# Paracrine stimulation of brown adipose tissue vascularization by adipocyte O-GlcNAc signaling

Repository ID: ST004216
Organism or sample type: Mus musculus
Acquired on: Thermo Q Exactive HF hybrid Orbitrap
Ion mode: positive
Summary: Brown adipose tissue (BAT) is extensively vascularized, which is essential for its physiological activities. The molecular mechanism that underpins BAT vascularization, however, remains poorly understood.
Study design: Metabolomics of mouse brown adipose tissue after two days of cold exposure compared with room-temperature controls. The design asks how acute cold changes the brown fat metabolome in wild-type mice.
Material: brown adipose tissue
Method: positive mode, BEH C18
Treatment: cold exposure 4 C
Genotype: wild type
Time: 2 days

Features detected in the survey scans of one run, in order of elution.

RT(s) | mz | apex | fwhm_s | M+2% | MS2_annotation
557 | 311.6329 | 5.4e6 | 2 | - |
558 | 87.0806 | 2.7e7 | 3 | - |
558 | 73.0649 | 2.0e7 | 3 | - |
558 | 544.3406 | 7.7e7 | 3 | 5 | LPC 20:4, C28H50NO7P [M+H]+
558 | 282.6235 | 1.6e7 | 2 | - |
558 | 548.2757 | 1.2e7 | 3 | 12 |
558 | 290.6095 | 6.6e6 | 2 | - |
559 | 526.2933 | 2.1e8 | 3 | 5 | LPE 22:6, C27H44NO7P [M+H]+
560 | 101.0963 | 6.5e6 | 2 | - |
560 | 172.1334 | 6.2e6 | 5 | - |
560 | 520.3403 | 5.7e8 | 3 | 5 |
560 | 502.2936 | 9.1e7 | 3 | 4 |
560 | 542.3227 | 2.7e7 | 4 | 4 |
560 | 1039.6741 | 1.8e7 | 2 | 19 |
560 | 279.6470 | 1.5e7 | 4 | - |
561 | 287.6331 | 8.1e6 | 4 | - |
561 | 254.2479 | 8.1e7 | 5 | 1 |
562 | 478.2932 | 2.4e8 | 2 | 4 |
562 | 500.2755 | 1.5e7 | 3 | - |
562 | 278.2479 | 1.3e7 | 8 | 2 | C18H32NO+
562 | 258.6236 | 1.4e7 | 3 | - |
562 | 266.6097 | 7.0e6 | 3 | - |
563 | 87.0806 | 2.8e7 | 4 | - |
563 | 325.2349 | 5.5e6 | 3 | - |
564 | 276.2298 | 1.1e7 | 5 | 2 |
564 | 496.3404 | 3.8e7 | 3 | 4 | C24H51NO7P+
564 | 75.0442 | 9.7e6 | 6 | - |
564 | 267.6471 | 6.8e6 | 3 | - |
564 | 518.3225 | 6.8e6 | 3 | - |
566 | 528.3093 | 6.7e6 | 3 | - | LPE 22:5, C27H46NO7P [M+H]+
566 | 84.9598 | 6.2e6 | 9 | - |
566 | 454.2931 | 5.5e6 | 3 | - | LPE 16:0, C21H44NO7P [M+H]+
567 | 75.0442 | 1.0e7 | 3 | - |
567 | 101.0963 | 8.3e6 | 7 | - |
567 | 141.9588 | 5.8e6 | 15 | - |
567 | 116.9861 | 5.6e6 | 7 | - |
567 | 324.2895 | 6.4e6 | 3 | - | C20H38NO2+
568 | 242.2479 | 5.3e6 | 3 | - |
568 | 546.3562 | 1.9e7 | 2 | 5 | LPC 20:3, C28H52NO7P [M+H]+
568 | 307.1353 | 5.8e6 | 3 | 48 |
569 | 522.3560 | 2.1e7 | 3 | 5 | LPC 18:1, C26H52NO7P [M+H]+
569 | 504.3090 | 7.1e6 | 3 | - | LPE 20:3, C25H46NO7P [M+H]+
570 | 267.6470 | 1.0e7 | 3 | - |
570 | 515.3139 | 7.0e6 | 3 | - |
570 | 275.6332 | 5.5e6 | 3 | - |
571 | 496.3401 | 3.1e8 | 3 | 4 |
571 | 87.0806 | 3.3e7 | 2 | - |
571 | 518.3223 | 3.0e7 | 3 | 3 | LPC 16:0, C24H50NO7P [M+Na]+
571 | 480.3089 | 1.6e7 | 3 | 4 | LPE 18:1, C23H46NO7P [M+H]+
571 | 101.0962 | 9.9e6 | 6 | - |
571 | 991.6729 | 9.5e6 | 2 | - | C48H101N2O14P2+
571 | 276.6524 | 6.1e6 | 3 | - |
572 | 280.2632 | 5.9e8 | 7 | 2 | C18H34NO+
572 | 454.2930 | 4.1e7 | 3 | 3 | LPE 16:0, C21H44NO7P [M+H]+
572 | 87.0805 | 3.6e7 | 9 | - |
572 | 263.2369 | 3.2e7 | 9 | 2 | C18H31O+
572 | 355.2842 | 5.5e6 | 2 | - | MG 18:2, C21H38O4 [M+H]+
573 | 302.2452 | 1.8e8 | 4 | 2 |
573 | 87.0806 | 3.7e7 | 3 | - |
573 | 73.0649 | 2.7e7 | 8 | - |
573 | 559.5197 | 2.5e7 | 6 | 8 | C36H67N2O2+
573 | 75.0442 | 1.1e7 | 11 | - |
573 | 268.2634 | 8.1e6 | 3 | - |
574 | 522.3560 | 1.3e8 | 3 | 5 | LPC 18:1, C26H52NO7P [M+H]+
574 | 280.6546 | 7.2e6 | 3 | - |
574 | 288.6408 | 6.8e6 | 3 | - |
575 | 303.2318 | 2.3e7 | 3 | 2 |
575 | 325.2137 | 1.1e7 | 3 | - |
575 | 320.2583 | 9.5e6 | 3 | - |
575 | 355.2841 | 4.1e7 | 3 | 2 | MG 18:2, C21H38O4 [M+H]+
575 | 87.0805 | 3.9e7 | 5 | - |
575 | 337.2736 | 8.8e6 | 3 | - |
576 | 480.3087 | 1.2e8 | 3 | 4 | LPE 18:1, C23H46NO7P [M+H]+
576 | 377.2660 | 8.5e7 | 3 | 3 |
576 | 372.3107 | 3.7e7 | 3 | 2 | MG 18:2, C21H38O4 [M+NH4]+
576 | 544.3382 | 2.9e7 | 4 | 4 | LPC 18:1, C26H52NO7P [M+Na]+
576 | 502.2909 | 9.9e6 | 3 | 3 | LPE 18:1, C23H46NO7P [M+Na]+
576 | 87.0805 | 3.8e7 | 2 | - |
577 | 279.2318 | 5.8e7 | 3 | 2 | C18H31O2+
577 | 73.0649 | 2.5e7 | 4 | - |
577 | 301.2136 | 1.8e7 | 3 | 1 |
577 | 333.1510 | 1.1e7 | 3 | 46 |
577 | 296.2583 | 7.5e6 | 3 | - | C18H34NO2+
577 | 317.1786 | 7.3e6 | 3 | - |
579 | 480.3452 | 6.0e6 | 2 | - | C24H51NO6P+
579 | 256.2634 | 4.3e8 | 3 | 1 |
579 | 278.2454 | 1.2e8 | 3 | 1 |
579 | 511.5204 | 1.6e7 | 2 | - | C32H67N2O2+
579 | 229.1412 | 1.1e7 | 26 | - |
579 | 533.5026 | 7.7e6 | 2 | - | C32H66N2NaO2+
580 | 87.0806 | 4.0e7 | 2 | - |
580 | 438.2980 | 3.8e7 | 3 | 3 | LPE O-16:1, C21H44NO6P [M+H]+
581 | 510.3561 | 7.8e6 | 3 | - |
581 | 353.2660 | 7.0e7 | 2 | 2 |
581 | 313.2735 | 2.2e7 | 3 | - | C19H37O3+
581 | 331.2841 | 1.7e7 | 3 | - |
581 | 309.1510 | 7.0e6 | 3 | 29 |
581 | 293.1788 | 6.8e6 | 3 | - |
582 | 87.0806 | 4.1e7 | 5 | - |
582 | 73.0649 | 2.7e7 | 2 | - |
582 | 75.0442 | 1.2e7 | 8 | - |
582 | 255.2320 | 8.2e6 | 3 | - | C16H31O2+
582 | 482.3612 | 8.1e6 | 2 | - | C24H53NO6P+
583 | 304.2610 | 5.6e8 | 4 | 2 |
583 | 320.2350 | 1.0e7 | 6 | 6 |
583 | 327.3369 | 6.8e6 | 6 | - |
583 | 282.2790 | 1.5e9 | 5 | 2 |
583 | 563.5515 | 3.3e8 | 3 | 8 | C36H71N2O2+
583 | 585.5337 | 4.1e7 | 3 | 7 | C36H70N2NaO2+
583 | 464.3142 | 1.4e7 | 2 | - | C23H47NO6P+
583 | 265.2527 | 1.4e7 | 7 | - | C18H33O+
583 | 70.5685 | 1.1e7 | 3 | - |
584 | 351.2296 | 2.5e7 | 3 | - |
584 | 70.5688 | 1.1e7 | 3 | - |
584 | 70.5691 | 8.6e6 | 6 | - |
585 | 329.2476 | 3.9e7 | 3 | 2 | C22H33O2+
585 | 346.2741 | 2.6e7 | 3 | - | C22H36NO2+
585 | 353.2661 | 1.7e8 | 3 | 2 |
585 | 331.2842 | 6.0e7 | 3 | 2 |
585 | 524.3720 | 3.8e7 | 3 | 4 | C26H55NO7P+
585 | 87.0806 | 3.7e7 | 2 | - |
585 | 313.2736 | 2.1e7 | 3 | - | C19H37O3+
585 | 348.3108 | 2.0e7 | 3 | 2 | C19H42NO4+
585 | 634.5384 | 1.1e7 | 3 | 8 |
586 | 305.2475 | 7.3e7 | 2 | 2 |
586 | 322.2739 | 8.8e6 | 3 | - |
586 | 287.2366 | 5.6e6 | 2 | - |
587 | 327.2293 | 1.9e7 | 3 | 2 |
587 | 308.2793 | 6.2e6 | 2 | - |
587 | 73.0649 | 2.8e7 | 6 | - |
588 | 150.1127 | 8.7e6 | 5 | - |
588 | 319.1943 | 7.1e6 | 5 | - |
588 | 379.2817 | 3.1e8 | 2 | 3 |
588 | 357.2998 | 7.7e7 | 2 | 2 |
588 | 374.3265 | 6.9e7 | 2 | 2 | C21H44NO4+
588 | 339.2892 | 2.1e7 | 2 | - | C21H39O3+
588 | 303.2294 | 1.6e7 | 3 | - |
588 | 335.1667 | 1.5e7 | 4 | 63 |
588 | 256.2635 | 1.4e7 | 3 | - |
588 | 298.2740 | 7.4e6 | 3 | - |
588 | 280.2636 | 7.1e6 | 3 | - |
588 | 599.4354 | 5.8e6 | 3 | 9 |
588 | 395.2557 | 5.4e6 | 2 | 8 |
589 | 281.2476 | 5.3e7 | 3 | 2 | C18H33O2+
589 | 87.0806 | 4.6e7 | 6 | - |
589 | 263.2369 | 1.8e7 | 3 | 2 | C18H31O+
589 | 408.3084 | 9.5e6 | 3 | - |
589 | 308.2947 | 6.8e6 | 3 | - |
589 | 524.3715 | 4.2e8 | 3 | 5 |
589 | 546.3537 | 1.7e8 | 3 | 5 |
589 | 228.1959 | 5.2e7 | 2 | - |
589 | 421.7828 | 8.3e6 | 3 | - |
589 | 543.3454 | 5.8e6 | 2 | - |
591 | 482.3245 | 3.4e7 | 3 | 4 |
591 | 101.0962 | 1.2e7 | 14 | - |
591 | 353.2450 | 9.8e6 | 2 | - |
591 | 348.2896 | 8.9e6 | 2 | - |
591 | 331.2631 | 7.6e6 | 3 | - |
592 | 73.0649 | 2.9e7 | 3 | - |
592 | 433.2851 | 1.1e7 | 2 | 4 |
593 | 75.0442 | 1.2e7 | 9 | - |
593 | 228.1959 | 2.9e7 | 3 | - |
593 | 244.1908 | 6.3e6 | 3 | - | C13H26NO3+
594 | 73.0649 | 2.7e7 | 2 | - |
594 | 408.3084 | 1.0e7 | 3 | 3 |
595 | 307.2630 | 1.2e7 | 2 | - |
595 | 329.2450 | 5.7e6 | 2 | - |
595 | 361.1824 | 5.3e6 | 3 | 36 |
595 | 75.0442 | 1.3e7 | 3 | - |
595 | 229.1411 | 1.2e7 | 8 | - |
596 | 116.9860 | 6.1e6 | 9 | - |
596 | 84.9598 | 5.7e6 | 10 | - |
598 | 304.2610 | 2.8e7 | 6 | 3 |
598 | 466.3294 | 1.1e7 | 2 | - | C23H48NO6P [M+H]+
598 | 295.1943 | 7.1e6 | 3 | - |
599 | 284.2945 | 2.0e8 | 3 | 2 |
599 | 306.2765 | 1.2e8 | 3 | 2 |
599 | 339.2867 | 6.4e6 | 2 | - |
599 | 87.0805 | 5.0e7 | 9 | - |
599 | 73.0649 | 3.0e7 | 7 | - |
599 | 101.0962 | 1.4e7 | 7 | - |
599 | 207.1593 | 5.3e6 | 68 | - |
600 | 150.1126 | 1.1e7 | 6 | - |
600 | 134.1177 | 6.1e6 | 95 | - |
600 | 355.2605 | 5.5e6 | 3 | - |
601 | 310.3101 | 7.1e8 | 2 | 2 |
601 | 332.2920 | 3.8e8 | 2 | 2 |
601 | 283.2631 | 2.4e7 | 3 | 2 |
601 | 619.6134 | 2.2e7 | 2 | 10 |
601 | 321.2099 | 1.1e7 | 3 | - |
601 | 337.1822 | 1.1e7 | 3 | 32 |
601 | 305.2451 | 8.5e6 | 2 | - |
601 | 348.2661 | 7.9e6 | 2 | 7 |
601 | 641.5956 | 7.3e6 | 2 | - |
601 | 603.4666 | 7.1e6 | 2 | 8 |
601 | 258.2427 | 6.3e6 | 7 | - |
601 | 77.5762 | 5.7e6 | 2 | - |
601 | 316.3183 | 5.5e6 | 2 | - |
602 | 381.2972 | 3.6e8 | 3 | 3 |
602 | 376.3421 | 6.2e7 | 3 | 3 | C21H46NO4+
602 | 87.0805 | 4.8e7 | 3 | - |
602 | 73.0649 | 3.0e7 | 2 | - |
602 | 101.0962 | 1.4e7 | 3 | - |
602 | 75.0442 | 1.3e7 | 6 | - |
602 | 323.2579 | 1.3e7 | 2 | - |
602 | 690.6005 | 5.2e6 | 2 | - |
603 | 359.3155 | 8.1e7 | 3 | 2 | MG 18:0, C21H42O4 [M+H]+
603 | 341.3048 | 2.4e7 | 2 | - | C21H41O3+
603 | 397.2713 | 7.2e6 | 3 | - |
603 | 739.6062 | 6.7e6 | 3 | - |
604 | 87.0806 | 4.8e7 | 2 | - |
604 | 73.0649 | 2.8e7 | 4 | - |
604 | 229.1411 | 1.4e7 | 4 | - |
605 | 87.0805 | 4.9e7 | 3 | - |
605 | 73.0649 | 2.9e7 | 2 | - |
605 | 101.0962 | 1.3e7 | 6 | - |
605 | 84.9598 | 7.2e6 | 4 | - |
606 | 73.0649 | 2.7e7 | 2 | - |
606 | 116.9860 | 7.0e6 | 5 | - |
606 | 336.3260 | 5.7e6 | 3 | - |
609 | 87.0805 | 4.7e7 | 4 | - |
609 | 229.1411 | 1.5e7 | 9 | - |
610 | 73.0649 | 2.9e7 | 6 | - |
610 | 75.0442 | 1.3e7 | 8 | - |
611 | 87.0805 | 4.9e7 | 5 | - |
611 | 84.9598 | 9.6e6 | 6 | - |
613 | 116.9860 | 9.3e6 | 7 | - |
614 | 84.9598 | 9.7e6 | 6 | - |
616 | 312.3260 | 1.2e7 | 4 | 2 | C20H42NO+
616 | 334.3080 | 7.3e6 | 2 | - |
617 | 73.0649 | 2.8e7 | 3 | - |
617 | 87.0805 | 5.1e7 | 7 | - |
617 | 84.9598 | 9.5e6 | 2 | - |
618 | 338.3415 | 1.4e8 | 3 | 3 |
618 | 360.3235 | 8.5e7 | 3 | 3 |
618 | 87.0805 | 5.3e7 | 3 | - |
618 | 73.0649 | 3.1e7 | 8 | - |
618 | 101.0962 | 1.4e7 | 9 | - |
618 | 75.0442 | 1.3e7 | 9 | - |
618 | 675.6757 | 8.4e6 | 3 | 10 | C44H87N2O2+
620 | 101.0962 | 1.4e7 | 4 | - |
621 | 84.9598 | 1.1e7 | 3 | - |
622 | 141.9588 | 6.9e6 | 25 | - |
623 | 101.0962 | 1.4e7 | 5 | - |
623 | 75.0442 | 1.3e7 | 8 | - |
623 | 116.9860 | 1.1e7 | 7 | - |
624 | 84.9598 | 1.1e7 | 6 | - |
625 | 73.0649 | 2.7e7 | 2 | - |
626 | 87.0805 | 5.1e7 | 4 | - |
626 | 229.1411 | 1.6e7 | 14 | - |
626 | 116.9860 | 1.1e7 | 2 | - |
627 | 132.9584 | 5.9e6 | 25 | - |
628 | 87.0806 | 4.6e7 | 2 | - |
628 | 73.0649 | 2.9e7 | 4 | - |
629 | 87.0805 | 5.1e7 | 3 | - |
629 | 229.1411 | 1.6e7 | 3 | - |
629 | 101.0962 | 1.4e7 | 6 | - |
629 | 75.0442 | 1.3e7 | 9 | - |
629 | 116.9860 | 1.1e7 | 2 | - |
631 | 87.0806 | 5.0e7 | 2 | - |
631 | 73.0649 | 2.9e7 | 2 | - |
632 | 229.1412 | 1.7e7 | 20 | - |
632 | 84.9598 | 1.2e7 | 3 | - |
632 | 116.9860 | 1.2e7 | 2 | - |
632 | 141.9588 | 7.1e6 | 54 | - |
632 | 150.1127 | 6.8e6 | 39 | - |
633 | 87.0805 | 5.0e7 | 3 | - |
633 | 132.9584 | 6.0e6 | 47 | - |
633 | 73.0649 | 3.0e7 | 5 | - |
634 | 101.0962 | 1.3e7 | 3 | - |
634 | 87.0806 | 5.0e7 | 7 | - |
638 | 84.9598 | 1.2e7 | 7 | - |
639 | 73.0649 | 2.8e7 | 5 | - |
642 | 87.0806 | 5.0e7 | 5 | - |
642 | 73.0649 | 2.9e7 | 5 | - |
642 | 116.9861 | 1.2e7 | 13 | - |
646 | 84.9598 | 1.2e7 | 3 | - |
646 | 101.0962 | 1.4e7 | 8 | - |
647 | 75.0442 | 1.3e7 | 5 | - |
648 | 101.0963 | 1.4e7 | 3 | - |
649 | 87.0806 | 5.0e7 | 2 | - |
650 | 87.0806 | 4.6e7 | 3 | - |
650 | 73.0649 | 2.7e7 | 3 | - |
651 | 84.9598 | 1.2e7 | 8 | - |
652 | 84.9598 | 1.1e7 | 2 | - |
653 | 73.0649 | 3.0e7 | 8 | - |
653 | 229.1411 | 1.6e7 | 6 | - |
656 | 73.0649 | 3.0e7 | 5 | - |
657 | 87.0805 | 5.2e7 | 8 | - |
657 | 101.0962 | 1.4e7 | 7 | - |
657 | 229.1411 | 1.7e7 | 6 | - |
660 | 101.0962 | 1.4e7 | 5 | - |
660 | 830.5698 | 5.8e6 | 4 | 17 |
660 | 73.0649 | 2.9e7 | 2 | - |
661 | 73.0649 | 2.9e7 | 4 | - |
663 | 87.0806 | 5.1e7 | 4 | - |
663 | 73.0649 | 3.0e7 | 3 | - |
663 | 229.1412 | 1.7e7 | 6 | - |
663 | 101.0962 | 1.4e7 | 2 | - |
663 | 116.9861 | 1.2e7 | 4 | - |
663 | 84.9598 | 1.2e7 | 9 | - |
664 | 101.0963 | 1.3e7 | 3 | - |
665 | 87.0806 | 4.8e7 | 2 | - |
665 | 84.9598 | 1.2e7 | 3 | - |
665 | 75.0442 | 1.2e7 | 4 | - |
667 | 75.0442 | 1.3e7 | 5 | - |
667 | 101.0962 | 1.4e7 | 6 | - |
668 | 73.0649 | 2.9e7 | 6 | - |
668 | 87.0805 | 5.0e7 | 10 | - |
669 | 229.1411 | 1.5e7 | 3 | - |
670 | 782.5689 | 1.9e7 | 4 | 12 |
671 | 101.0962 | 1.3e7 | 5 | - |
671 | 410.7619 | 6.1e6 | 4 | - |
671 | 84.9598 | 1.1e7 | 2 | - |
672 | 229.1412 | 1.6e7 | 3 | - |
674 | 84.9598 | 1.3e7 | 3 | - |
675 | 87.0805 | 5.4e7 | 5 | - |
675 | 73.0649 | 3.1e7 | 3 | - |
675 | 116.9861 | 1.5e7 | 12 | - |
675 | 101.0962 | 1.5e7 | 11 | - |
675 | 75.0442 | 1.4e7 | 6 | - |
678 | 73.0649 | 2.9e7 | 9 | - |
678 | 75.0442 | 1.2e7 | 4 | - |
681 | 87.0805 | 4.8e7 | 3 | - |
681 | 101.0963 | 1.3e7 | 4 | - |
682 | 87.0806 | 4.8e7 | 3 | - |
682 | 73.0649 | 2.8e7 | 2 | - |
683 | 84.9598 | 1.3e7 | 3 | - |
683 | 75.0442 | 1.2e7 | 3 | - |
683 | 87.0805 | 4.7e7 | 3 | - |
684 | 73.0649 | 3.0e7 | 3 | - |
685 | 782.5691 | 8.1e6 | 3 | 13 |
685 | 73.0649 | 2.9e7 | 2 | - |
685 | 75.0442 | 1.3e7 | 10 | - |
685 | 116.9861 | 1.2e7 | 5 | - |
686 | 87.0806 | 5.0e7 | 2 | - |
687 | 132.9585 | 5.5e6 | 4 | - |
688 | 73.0649 | 3.1e7 | 4 | - |
688 | 116.9861 | 1.2e7 | 3 | - |
689 | 73.0649 | 2.7e7 | 3 | - |
690 | 101.0963 | 1.2e7 | 5 | - |
690 | 398.7619 | 6.3e6 | 5 | - |
690 | 758.5686 | 2.7e7 | 5 | 12 | PC 34:2, C42H80NO8P [M+H]+
692 | 73.0649 | 2.6e7 | 3 | - |
693 | 229.1412 | 1.3e7 | 5 | - |
695 | 87.0806 | 4.8e7 | 3 | - |
695 | 784.5846 | 1.3e7 | 5 | 13 |
695 | 73.0649 | 2.8e7 | 4 | - |
695 | 75.0442 | 1.2e7 | 2 | - |
696 | 229.1412 | 1.4e7 | 2 | - |
696 | 101.0962 | 1.3e7 | 9 | - |
697 | 84.9598 | 1.2e7 | 6 | - |
699 | 87.0806 | 4.6e7 | 3 | - |
699 | 73.0649 | 2.9e7 | 8 | - |
700 | 229.1412 | 1.6e7 | 5 | - |
701 | 75.0442 | 1.2e7 | 2 | - |
702 | 87.0805 | 4.9e7 | 6 | - |
702 | 132.9585 | 5.6e6 | 59 | - |
705 | 229.1412 | 1.7e7 | 10 | - |
705 | 150.1127 | 6.4e6 | 22 | - |
705 | 134.1177 | 5.3e6 | 49 | - |
706 | 87.0805 | 5.1e7 | 4 | - |
706 | 75.0442 | 1.3e7 | 8 | - |
707 | 87.0806 | 4.8e7 | 3 | - |
707 | 73.0649 | 3.0e7 | 6 | - |
707 | 84.9598 | 1.4e7 | 4 | - |
708 | 116.9861 | 1.5e7 | 19 | - |
708 | 87.0806 | 5.1e7 | 6 | - |
709 | 73.0649 | 3.0e7 | 14 | - |
709 | 101.0962 | 1.4e7 | 16 | - |
711 | 116.9860 | 9.5e6 | 3 | - |
713 | 84.9598 | 1.3e7 | 9 | - |
714 | 834.6014 | 5.5e6 | 4 | 14 | PC 40:6, C48H84NO8P [M+H]+
714 | 229.1412 | 1.7e7 | 5 | - |
717 | 75.0442 | 1.3e7 | 10 | - |
717 | 116.9861 | 1.3e7 | 6 | - |
717 | 101.0963 | 1.4e7 | 4 | - |
718 | 87.0806 | 4.9e7 | 3 | - |
719 | 84.9598 | 1.2e7 | 2 | - |
719 | 760.5844 | 8.3e6 | 5 | 12 | PC 34:1, C42H82NO8P [M+H]+
720 | 75.0442 | 1.3e7 | 13 | - |
721 | 73.0649 | 2.9e7 | 3 | - |
721 | 101.0962 | 1.4e7 | 3 | - |
721 | 84.9598 | 1.2e7 | 9 | - |
721 | 116.9861 | 1.1e7 | 4 | - |
722 | 87.0806 | 4.9e7 | 5 | - |
723 | 101.0962 | 1.3e7 | 3 | - |
723 | 810.6008 | 7.8e6 | 5 | 12 | PC 38:4, C46H84NO8P [M+H]+
726 | 87.0806 | 4.7e7 | 2 | - |
727 | 229.1412 | 1.6e7 | 6 | - |
730 | 75.0442 | 1.1e7 | 5 | - |
731 | 786.6003 | 3.2e7 | 5 | 13 | PC 36:2, C44H84NO8P [M+H]+
731 | 412.7776 | 6.7e6 | 6 | - |
732 | 73.0649 | 2.6e7 | 4 | - |
735 | 75.0442 | 1.0e7 | 3 | - |
736 | 84.9599 | 1.3e7 | 3 | - |
736 | 116.9860 | 1.2e7 | 3 | - |
737 | 73.0649 | 2.8e7 | 2 | - |
738 | 87.0806 | 5.0e7 | 5 | - |
738 | 161.0123 | 5.6e6 | 14 | - |
